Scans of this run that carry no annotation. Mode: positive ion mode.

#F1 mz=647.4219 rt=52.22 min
[308.198,2]
[309.201,1]
[312.260,1]
[339.288,8]
[340.292,12]
[423.168,1]
[479.234,11]
[535.296,68]
[591.359,100]
[647.421,68]

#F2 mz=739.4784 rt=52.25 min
[184.049,1]
[597.632,10]
[598.522,100]
[599.319,3]
[608.738,1]
[641.551,3]
[647.492,3]
[663.420,1]
[679.647,1]
[680.612,4]
[681.664,1]
[721.478,6]
[722.470,14]

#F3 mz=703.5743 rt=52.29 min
[184.038,100]
[184.650,14]
[685.661,15]

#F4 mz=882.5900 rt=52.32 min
[283.063,20]
[387.278,16]
[429.296,15]
[535.703,19]
[577.546,16]
[594.468,17]
[603.678,61]
[608.578,19]
[623.638,42]
[627.466,24]
[638.422,19]
[687.735,17]
[697.368,21]
[698.782,17]
[706.803,31]
[728.715,16]
[736.762,15]
[750.378,29]
[758.705,19]
[795.738,69]
[822.755,27]
[823.736,27]
[824.757,68]
[842.104,40]
[850.866,28]
[854.746,31]
[864.859,100]
[865.889,39]

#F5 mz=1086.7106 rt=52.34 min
[478.338,3]
[541.607,8]
[569.353,2]
[582.811,15]
[600.652,100]
[707.865,3]
[728.694,3]
[744.971,3]
[745.854,2]
[762.658,24]
[822.707,3]
[825.801,4]
[852.697,4]
[866.965,4]
[906.755,4]
[924.142,4]
[924.855,33]
[936.785,5]
[942.708,2]
[958.313,9]
[989.771,5]
[992.992,2]
[1010.902,3]
[1026.707,3]
[1028.940,11]
[1068.809,17]
[1070.157,2]
[1071.232,2]

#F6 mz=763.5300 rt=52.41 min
[95.086,2]
[97.101,1]
[104.107,3]
[109.101,1]
[111.117,1]
[123.117,2]
[184.073,96]
[185.076,16]
[186.078,3]
[265.252,2]
[352.279,1]
[353.288,1]
[577.519,9]
[578.521,100]
[603.511,1]
[665.453,6]

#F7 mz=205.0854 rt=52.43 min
[87.038,5]
[103.104,2]
[104.024,5]
[105.041,4]
[107.016,3]
[120.859,7]
[123.084,8]
[131.039,3]
[145.038,4]
[146.140,12]
[148.093,19]
[149.056,100]
[161.051,4]
[162.961,19]
[163.949,13]
[176.182,3]
[177.164,9]
[187.211,28]
[188.177,24]

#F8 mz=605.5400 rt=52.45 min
[135.017,4]
[149.137,5]
[151.189,5]
[163.128,9]
[245.273,7]
[246.261,12]
[247.267,7]
[249.165,6]
[263.253,16]
[264.199,14]
[265.241,36]
[266.282,24]
[267.230,19]
[268.283,10]
[319.257,13]
[320.238,14]
[321.305,14]
[322.340,9]
[341.307,39]
[342.310,100]
[343.278,67]
[529.439,5]
[530.585,8]
[531.642,13]
[547.520,6]
[548.683,4]
[549.594,10]
[587.620,26]

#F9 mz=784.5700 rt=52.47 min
[184.020,100]
[185.023,26]
[186.005,8]
[207.938,47]
[262.010,13]
[426.268,1]
[454.341,1]
[500.319,1]
[577.547,40]
[578.646,1]
[599.565,23]
[617.588,3]
[643.642,5]
[686.696,21]
[687.647,1]
[697.568,51]
[698.685,1]
[724.594,2]
[725.548,6]
[726.585,5]
[766.620,4]
[767.694,3]

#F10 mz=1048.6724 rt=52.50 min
[498.458,6]
[499.431,5]
[500.377,5]
[886.695,100]
[887.800,76]

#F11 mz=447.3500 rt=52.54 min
[85.105,18]
[99.115,12]
[141.103,55]
[149.015,5]
[167.015,1]
[287.308,2]
[289.121,86]
[289.948,1]
[307.190,27]
[343.030,3]
[429.756,5]
[431.139,100]

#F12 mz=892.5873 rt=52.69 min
[283.027,53]
[287.024,36]
[288.065,35]
[473.538,35]
[504.122,28]
[603.651,58]
[627.587,64]
[632.678,49]
[648.709,28]
[651.712,32]
[676.539,39]
[736.617,28]
[747.833,43]
[749.431,34]
[754.837,32]
[772.776,60]
[803.388,46]
[805.566,55]
[807.533,34]
[816.759,39]
[832.735,100]
[834.648,50]
[848.082,57]
[853.073,30]
[874.482,95]
[875.136,35]
[875.933,72]
[876.712,30]

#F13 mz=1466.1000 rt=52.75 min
[732.767,92]
[733.663,100]
[734.604,29]
[746.680,12]
[747.663,15]
[748.659,5]
[818.762,2]
[915.758,4]
[916.753,7]
[917.724,2]
[1406.207,3]
[1407.221,3]

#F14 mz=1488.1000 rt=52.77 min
[571.574,4]
[572.588,5]
[573.671,1]
[695.583,5]
[696.590,5]
[697.647,2]
[706.708,2]
[732.652,82]
[733.596,2]
[746.697,15]
[747.688,3]
[754.679,27]
[755.664,34]
[756.658,100]
[757.676,3]
[770.697,12]
[782.774,2]
[841.710,1]
[915.787,5]
[939.789,5]
[1429.223,5]

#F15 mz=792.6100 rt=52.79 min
[184.150,4]
[204.209,1]
[208.110,1]
[465.296,1]
[509.710,1]
[583.219,1]
[588.775,1]
[605.734,8]
[606.685,2]
[607.735,26]
[609.524,26]
[629.470,2]
[646.759,2]
[647.647,7]
[665.801,1]
[707.642,2]
[710.689,1]
[721.560,2]
[732.637,6]
[733.580,100]
[734.671,25]
[746.599,2]
[749.099,2]
[754.715,16]
[755.746,4]
[756.660,2]
[774.781,25]
[775.718,3]

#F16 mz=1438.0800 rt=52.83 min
[704.681,2]
[706.599,92]
[707.633,3]
[720.629,15]
[732.617,100]
[733.621,4]
[734.723,2]
[746.625,15]
[889.549,5]
[915.699,6]
[916.701,2]
[917.699,3]
[918.734,1]
[1379.188,6]

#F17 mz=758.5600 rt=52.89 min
[184.111,100]
[185.053,23]
[186.035,8]
[281.148,1]
[503.243,1]
[573.648,1]
[574.593,2]
[697.606,3]
[698.658,16]
[699.588,13]

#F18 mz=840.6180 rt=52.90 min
[92.102,2]
[146.981,36]
[184.073,100]
[207.998,8]
[227.200,9]
[273.097,2]
[294.356,2]
[294.729,2]
[376.436,2]
[445.899,2]
[477.986,2]
[489.910,3]
[550.491,11]
[571.465,6]
[572.472,32]
[641.295,2]
[655.558,7]
[657.385,30]
[694.517,2]
[696.465,26]
[733.534,2]
[755.540,21]

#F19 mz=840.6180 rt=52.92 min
[184.075,5]
[227.226,1]
[485.482,1]
[574.515,1]
[577.696,5]
[584.462,1]
[653.591,3]
[654.671,4]
[655.650,46]
[656.495,3]
[657.582,8]
[669.548,3]
[687.285,2]
[698.142,1]
[699.999,3]
[742.712,2]
[752.420,2]
[755.616,100]
[756.654,3]
[763.691,3]
[781.363,17]
[782.657,7]
[793.743,2]
[794.631,1]
[797.557,2]
[804.876,2]
[822.636,9]
[823.695,4]

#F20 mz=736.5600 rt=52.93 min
[125.000,3]
[127.004,1]
[164.008,2]
[184.073,100]
[185.076,42]
[186.077,47]
[187.080,11]
[188.082,1]
[573.484,1]
[595.465,1]

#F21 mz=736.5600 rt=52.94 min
[164.010,1]
[184.043,100]
[185.031,46]
[186.066,59]
[187.037,14]
[188.091,3]
[462.797,1]
[478.303,2]
[479.207,1]
[551.641,4]
[595.630,12]
[608.916,2]
[610.115,2]
[613.644,1]
[624.779,1]
[676.552,1]
[677.564,1]
[692.959,1]
[693.665,11]
[718.603,2]

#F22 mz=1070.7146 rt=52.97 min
[498.455,2]
[548.735,1]
[566.620,17]
[584.615,100]
[585.288,5]
[746.567,21]
[890.763,1]
[908.686,39]
[1052.858,6]

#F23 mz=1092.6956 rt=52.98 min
[930.806,100]
[931.794,53]

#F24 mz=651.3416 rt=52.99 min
[137.122,1]
[181.189,1]
[184.118,1]
[195.159,1]
[277.254,9]
[295.266,89]
[321.989,45]
[322.793,1]
[595.374,1]
[632.154,4]
[633.435,19]
[634.330,100]
[635.231,2]

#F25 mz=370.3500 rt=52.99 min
[95.085,71]
[96.089,42]
[109.101,40]
[135.117,90]
[136.119,68]
[147.117,89]
[148.120,59]
[149.132,53]
[150.135,33]
[161.132,83]
[162.135,82]
[175.147,65]
[176.151,35]
[189.163,55]
[190.166,47]
[204.182,53]
[215.177,37]
[216.184,80]
[220.216,40]
[230.198,47]
[234.229,59]
[244.213,76]
[248.246,33]
[258.229,83]
[259.242,35]
[260.245,100]
[274.260,46]
[288.276,54]

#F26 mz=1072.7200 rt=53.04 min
[498.560,4]
[499.484,4]
[500.518,2]
[566.666,10]
[567.605,12]
[568.646,14]
[584.668,35]
[585.661,77]
[586.659,100]
[587.841,2]
[745.833,3]
[746.861,10]
[747.716,23]
[748.674,33]
[801.685,3]
[870.780,2]
[880.541,2]
[892.843,2]
[902.869,2]
[908.882,6]
[909.893,21]
[910.771,61]
[911.771,4]
[1011.026,2]
[1053.719,2]
[1054.932,24]
[1055.755,2]
[1056.387,2]

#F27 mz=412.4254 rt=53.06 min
[156.203,3]
[184.159,4]
[240.218,22]
[241.246,6]
[269.223,3]
[282.289,3]
[296.276,7]
[297.305,3]
[301.102,29]
[312.239,6]
[313.319,3]
[328.350,3]
[335.209,3]
[338.251,5]
[340.373,4]
[356.382,36]
[366.396,8]
[370.379,42]
[377.388,5]
[384.376,66]
[394.354,100]
[395.426,53]
[396.260,5]

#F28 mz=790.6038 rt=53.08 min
[106.883,11]
[116.050,6]
[159.139,6]
[184.073,100]
[216.023,6]
[262.062,6]
[416.049,8]
[465.950,7]
[583.232,7]
[605.538,35]
[610.886,7]
[677.795,7]
[715.856,7]
[732.561,10]
[733.536,10]

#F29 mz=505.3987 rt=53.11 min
[193.226,4]
[221.180,4]
[239.288,3]
[269.217,3]
[283.097,8]
[286.061,2]
[293.207,3]
[324.356,3]
[337.377,2]
[343.150,2]
[357.381,4]
[361.435,3]
[417.184,3]
[420.675,3]
[445.483,10]
[446.482,3]
[447.473,9]
[448.394,4]
[449.513,6]
[459.532,8]
[463.402,3]
[469.508,9]
[470.411,4]
[473.466,3]
[487.500,100]
[488.408,14]
[489.112,3]
[497.039,5]

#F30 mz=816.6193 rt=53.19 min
[184.100,6]
[394.342,1]
[475.298,1]
[479.488,1]
[503.461,1]
[518.468,1]
[534.718,1]
[546.721,1]
[629.721,16]
[630.646,11]
[631.646,100]
[632.333,1]
[633.039,1]
[661.470,1]
[729.557,1]
[731.872,2]
[732.690,2]
[756.725,4]
[757.707,7]
[758.683,27]
[759.700,1]
[772.659,2]
[773.570,5]
[785.504,1]
[798.699,11]
[799.783,4]
[801.135,2]
[814.720,1]

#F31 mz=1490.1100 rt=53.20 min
[732.634,93]
[733.650,7]
[734.693,1]
[746.677,13]
[756.709,3]
[757.824,7]
[758.666,100]
[759.702,3]
[771.933,1]
[772.698,14]
[817.765,1]
[843.704,1]
[915.695,6]
[941.739,6]
[1431.189,5]

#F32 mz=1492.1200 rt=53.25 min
[732.685,75]
[733.669,88]
[734.650,23]
[735.299,1]
[746.665,10]
[747.665,12]
[748.651,3]
[758.676,76]
[759.664,100]
[760.634,26]
[761.369,1]
[772.687,11]
[773.704,15]
[774.715,4]
[844.764,2]
[915.692,4]
[916.685,5]
[917.687,2]
[941.701,3]
[942.731,6]
[943.754,2]
[1432.143,8]
[1433.207,6]

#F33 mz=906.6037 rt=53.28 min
[223.162,11]
[287.072,100]
[311.281,9]
[363.333,8]
[429.183,14]
[504.316,8]
[569.676,8]
[603.931,11]
[625.715,8]
[654.437,8]
[658.834,9]
[715.970,9]
[754.678,16]
[759.789,11]
[774.818,14]
[808.879,10]
[817.691,8]
[830.810,10]
[835.087,9]
[835.772,8]
[846.642,33]
[847.697,28]
[848.825,24]
[871.966,11]
[889.038,54]
[889.872,36]
[893.526,10]
[898.156,11]

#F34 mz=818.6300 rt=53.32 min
[184.064,15]
[459.341,6]
[518.488,25]
[519.381,3]
[549.540,3]
[562.493,5]
[631.747,14]
[633.728,71]
[634.678,4]
[635.721,17]
[677.504,13]
[695.634,4]
[697.884,13]
[706.681,6]
[717.729,3]
[732.764,11]
[733.714,100]
[747.615,13]
[751.656,6]
[758.734,30]
[759.679,34]
[760.783,23]
[780.662,14]
[781.594,4]
[782.868,4]
[800.708,50]
[801.759,10]
[810.406,9]

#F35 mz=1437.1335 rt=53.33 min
[687.725,1]
[703.669,1]
[704.747,3]
[705.666,65]
[706.573,2]
[719.678,4]
[732.594,100]
[733.570,5]
[746.651,9]
[835.770,1]
[856.700,2]
[888.722,2]
[915.645,97]
[916.595,5]
[1378.254,2]

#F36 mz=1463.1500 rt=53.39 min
[687.750,1]
[704.970,3]
[705.693,57]
[706.603,6]
[719.793,4]
[732.622,65]
[733.476,4]
[746.701,8]
[758.643,100]
[759.659,6]
[772.726,9]
[856.690,1]
[861.764,2]
[882.786,1]
[888.917,1]
[915.730,3]
[941.714,100]
[942.662,6]
[943.424,1]
[1404.261,2]
[1405.335,1]

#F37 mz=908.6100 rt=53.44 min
[283.186,26]
[292.321,19]
[300.968,30]
[340.320,34]
[356.112,25]
[357.149,43]
[431.338,18]
[584.750,61]
[603.636,37]
[620.763,19]
[714.851,23]
[717.606,19]
[723.770,32]
[746.674,20]
[754.730,20]
[759.788,21]
[767.712,24]
[796.870,21]
[813.547,20]
[832.811,40]
[837.686,18]
[848.702,25]
[849.610,27]
[850.674,62]
[865.702,25]
[873.308,43]
[890.593,100]
[891.755,65]

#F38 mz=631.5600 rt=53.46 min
[145.186,11]
[159.199,13]
[162.192,12]
[173.127,12]
[175.105,14]
[177.179,38]
[178.157,27]
[189.203,12]
[215.135,10]
[216.133,12]
[268.291,29]
[269.287,10]
[271.276,38]
[272.306,34]
[273.298,16]
[290.258,13]
[310.376,10]
[341.417,31]
[342.340,71]
[343.283,56]
[345.332,47]
[346.306,100]
[347.293,68]
[557.672,25]
[573.571,10]
[575.541,20]
[613.636,47]
[614.572,13]

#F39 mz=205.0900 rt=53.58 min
[90.088,10]
[130.068,10]
[135.114,10]
[144.137,9]
[145.043,45]
[145.930,5]
[148.122,16]
[149.136,100]
[149.831,9]
[162.191,5]
[164.131,20]
[170.111,6]
[177.205,10]
[187.191,97]
[188.140,65]

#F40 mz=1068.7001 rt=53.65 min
[546.751,3]
[564.592,29]
[565.335,2]
[582.582,7]
[694.479,2]
[726.815,5]
[888.834,10]
[906.740,5]
[981.613,1]
[1050.809,100]
[1051.658,1]

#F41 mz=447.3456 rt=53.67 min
[83.088,2]
[85.119,18]
[99.095,17]
[141.066,58]
[149.038,7]
[167.030,1]
[286.847,1]
[287.724,2]
[289.128,100]
[290.012,2]
[307.216,33]
[429.441,4]
[431.089,39]

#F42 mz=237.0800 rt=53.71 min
[116.968,53]
[134.978,8]
[152.989,2]
[195.036,100]
[237.083,15]

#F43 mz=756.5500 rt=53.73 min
[184.003,75]
[571.523,2]
[572.547,11]
[573.548,16]
[615.675,1]
[695.517,5]
[696.577,55]
[697.527,100]
[698.625,2]
[738.775,1]

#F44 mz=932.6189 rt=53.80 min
[229.054,14]
[286.985,100]
[443.292,13]
[487.284,16]
[541.387,13]
[576.528,9]
[578.121,14]
[595.699,13]
[622.225,12]
[659.556,9]
[691.532,13]
[732.769,28]
[754.604,19]
[759.716,12]
[780.608,44]
[781.616,11]
[813.174,11]
[813.802,17]
[848.217,16]
[852.418,39]
[870.721,18]
[872.655,12]
[874.940,36]
[876.213,10]
[894.826,15]
[913.813,9]
[914.779,43]
[915.876,41]

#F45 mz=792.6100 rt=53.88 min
[184.034,100]
[184.839,3]
[504.284,1]
[556.457,2]
[603.691,2]
[605.692,4]
[606.708,1]
[607.668,10]
[609.662,4]
[651.735,2]
[707.688,3]
[732.649,3]
[733.553,27]
[734.568,3]
[748.829,1]
[758.787,2]
[774.662,11]
[775.545,1]

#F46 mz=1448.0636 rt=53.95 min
[577.971,3]
[660.703,5]
[690.620,14]
[695.459,3]
[704.964,2]
[707.411,2]
[714.631,7]
[715.645,6]
[716.589,39]
[718.547,3]
[728.327,4]
[730.529,5]
[732.674,34]
[733.656,18]
[734.643,11]
[735.651,3]
[746.757,10]
[747.679,3]
[755.745,3]
[757.571,4]
[758.663,100]
[772.449,5]
[807.749,3]
[898.800,2]
[915.870,3]
[928.658,2]
[1387.341,4]
[1389.085,3]

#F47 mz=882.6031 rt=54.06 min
[263.331,9]
[308.066,44]
[455.225,12]
[476.395,21]
[478.420,17]
[504.593,26]
[569.281,8]
[593.611,10]
[599.551,9]
[603.550,14]
[605.779,11]
[626.405,16]
[628.229,10]
[629.525,11]
[642.537,16]
[659.792,11]
[667.769,17]
[697.641,9]
[726.862,12]
[742.789,14]
[751.823,12]
[759.807,19]
[822.610,100]
[823.893,39]
[824.766,15]
[839.393,14]
[840.120,10]
[864.733,84]

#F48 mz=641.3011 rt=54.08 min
[137.104,1]
[151.122,1]
[153.096,1]
[249.271,6]
[267.261,99]
[268.314,2]
[340.033,38]
[340.924,2]
[621.767,1]
[623.389,18]
[624.302,100]
[625.262,3]

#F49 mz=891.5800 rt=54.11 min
[629.637,3]
[630.869,4]
[631.607,13]
[706.723,1]
[758.813,11]
[759.703,30]
[760.648,100]
[761.460,4]
[832.683,1]
[873.748,4]
[874.696,1]

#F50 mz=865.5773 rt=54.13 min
[569.673,3]
[581.425,14]
[583.415,10]
[587.027,3]
[604.690,4]
[605.680,22]
[666.784,5]
[675.708,3]
[679.752,3]
[680.683,26]
[682.563,5]
[699.821,4]
[720.675,10]
[724.286,5]
[726.875,3]
[732.770,9]
[733.636,28]
[734.624,100]
[735.766,8]
[748.644,6]
[764.372,3]
[780.726,16]
[798.616,3]
[806.806,4]
[807.831,11]
[830.558,9]
[847.661,16]
[848.771,10]

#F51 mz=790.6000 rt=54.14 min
[184.073,5]
[603.657,11]
[604.662,13]
[605.636,100]
[606.578,2]
[649.629,4]
[732.656,12]
[772.631,4]
[773.731,1]

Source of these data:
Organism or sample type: Homo sapiens
MS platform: LTQ Orbitrap Velos
Extract: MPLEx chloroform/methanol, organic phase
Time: 36 h
Method: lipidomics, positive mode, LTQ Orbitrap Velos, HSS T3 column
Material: primary human airway epithelial cells
Treatment: mock infection
Data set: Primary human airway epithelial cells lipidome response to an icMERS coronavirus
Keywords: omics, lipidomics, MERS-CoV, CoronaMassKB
